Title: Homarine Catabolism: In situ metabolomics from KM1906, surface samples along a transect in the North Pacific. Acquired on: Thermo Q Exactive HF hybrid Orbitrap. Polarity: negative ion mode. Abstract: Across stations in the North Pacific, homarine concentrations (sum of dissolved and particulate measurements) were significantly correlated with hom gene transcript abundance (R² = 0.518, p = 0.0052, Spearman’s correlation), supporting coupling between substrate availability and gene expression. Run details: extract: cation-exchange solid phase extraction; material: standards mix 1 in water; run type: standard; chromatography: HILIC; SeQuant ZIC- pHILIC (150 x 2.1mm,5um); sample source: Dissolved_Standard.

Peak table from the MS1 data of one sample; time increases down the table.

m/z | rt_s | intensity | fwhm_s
77.968 | 1286 | 1.5e5 | 108
157.011 | 1286 | 1.2e5 | 63
257.212 | 1286 | 1.1e5 | 50
104.024 | 1286 | 8.7e4 | 14
199.062 | 1286 | 7.2e4 | 18
199.097 | 1287 | 8.5e4 | 30
180.077 | 1287 | 5.3e4 | 9
126.019 | 1287 | 5.3e4 | 14
118.008 | 1288 | 9.5e4 | 100
231.124 | 1288 | 6.4e4 | 16
96.976 | 1289 | 4.4e5 | 18
164.035 | 1290 | 6.9e4 | 16
141.000 | 1291 | 2.0e5 | 6
242.873 | 1291 | 7.2e4 | 31
200.057 | 1291 | 7.0e4 | 13
228.050 | 1292 | 6.2e4 | 8
61.001 | 1292 | 3.1e5 | 10
129.055 | 1292 | 1.8e5 | 45
176.057 | 1292 | 6.9e4 | 10
135.035 | 1292 | 6.4e4 | 15
149.008 | 1292 | 6.4e4 | 16
174.946 | 1292 | 6.0e4 | 13
313.931 | 1294 | 1.2e5 | 14
156.954 | 1294 | 1.0e5 | 27
408.899 | 1294 | 6.3e4 | 27
414.845 | 1295 | 9.6e4 | 26
136.947 | 1295 | 8.6e4 | 21
200.094 | 1295 | 6.3e4 | 10
61.036 | 1295 | 6.2e4 | 6
226.875 | 1296 | 1.1e5 | 54
320.896 | 1296 | 6.8e4 | 16
134.972 | 1297 | 1.5e5 | 167
473.283 | 1297 | 6.7e4 | 12
162.959 | 1298 | 2.9e5 | 152
310.902 | 1298 | 2.7e5 | 166
156.996 | 1298 | 8.6e4 | 19
203.869 | 1298 | 7.6e4 | 25
370.869 | 1298 | 6.5e4 | 22
236.870 | 1298 | 6.4e4 | 32
155.107 | 1298 | 5.9e4 | 24
335.902 | 1298 | 5.3e4 | 6
406.903 | 1299 | 4.0e5 | 156
122.966 | 1299 | 1.9e5 | 57
165.077 | 1299 | 7.1e4 | 11
96.968 | 1300 | 2.7e5 | 25
120.971 | 1300 | 1.6e5 | 60
217.108 | 1300 | 9.0e4 | 45
310.855 | 1300 | 7.7e4 | 75
159.011 | 1301 | 5.5e4 | 6
169.086 | 1301 | 5.5e4 | 9
183.067 | 1301 | 5.3e4 | 9
91.021 | 1302 | 3.4e5 | 20
154.959 | 1302 | 1.7e5 | 77
61.115 | 1302 | 1.5e5 | 17
294.904 | 1302 | 7.1e4 | 20
116.079 | 1302 | 6.7e4 | 32
414.876 | 1302 | 6.4e4 | 16
185.118 | 1302 | 6.3e4 | 11
96.976 | 1303 | 4.8e5 | 9
311.902 | 1303 | 7.5e4 | 19
199.134 | 1303 | 6.5e4 | 16
95.975 | 1303 | 6.3e4 | 18
390.833 | 1303 | 5.4e4 | 20
122.035 | 1303 | 4.2e5 | 7
172.969 | 1303 | 2.2e5 | 118
179.057 | 1303 | 8.2e4 | 7
110.024 | 1303 | 7.0e4 | 8
188.057 | 1303 | 6.8e4 | 7
164.035 | 1303 | 6.8e4 | 15
232.084 | 1303 | 6.1e4 | 7
142.040 | 1303 | 6.0e4 | 9
194.868 | 1304 | 9.9e4 | 83
113.023 | 1304 | 8.2e4 | 36
238.891 | 1304 | 7.8e4 | 5
135.030 | 1304 | 5.8e4 | 11
420.855 | 1304 | 5.2e4 | 8
156.943 | 1305 | 1.3e5 | 118
61.017 | 1305 | 6.7e4 | 7
118.926 | 1305 | 5.5e4 | 12
122.035 | 1306 | 3.1e5 | 6
116.933 | 1306 | 3.0e5 | 23
173.008 | 1306 | 6.0e4 | 13
209.975 | 1306 | 5.9e4 | 13
96.984 | 1307 | 1.7e5 | 68
90.970 | 1307 | 1.5e5 | 79
484.880 | 1307 | 1.4e5 | 44
170.027 | 1307 | 6.3e4 | 5
118.998 | 1307 | 6.0e4 | 12
274.880 | 1307 | 5.5e4 | 10
387.833 | 1307 | 5.4e4 | 8
61.116 | 1308 | 1.1e5 | 6
158.016 | 1308 | 5.4e4 | 5
123.901 | 1309 | 2.0e5 | 25
138.940 | 1309 | 6.1e4 | 8
134.017 | 1309 | 5.6e4 | 14
157.011 | 1310 | 1.0e5 | 17
212.017 | 1310 | 9.0e4 | 20
311.169 | 1310 | 7.3e4 | 61
276.932 | 1310 | 6.1e4 | 16
201.113 | 1310 | 5.7e4 | 12
189.113 | 1311 | 7.8e4 | 29
312.856 | 1312 | 8.1e4 | 12
309.856 | 1312 | 7.0e4 | 11
88.047 | 1312 | 5.3e4 | 32
285.244 | 1313 | 8.1e4 | 30
113.060 | 1313 | 5.9e4 | 17
61.017 | 1314 | 9.3e4 | 7
162.893 | 1314 | 8.0e4 | 16
102.063 | 1314 | 7.5e4 | 25
136.947 | 1314 | 7.3e4 | 8
407.902 | 1315 | 1.1e5 | 52
133.059 | 1315 | 7.2e4 | 6
228.871 | 1315 | 6.1e4 | 8
227.019 | 1318 | 1.5e5 | 34
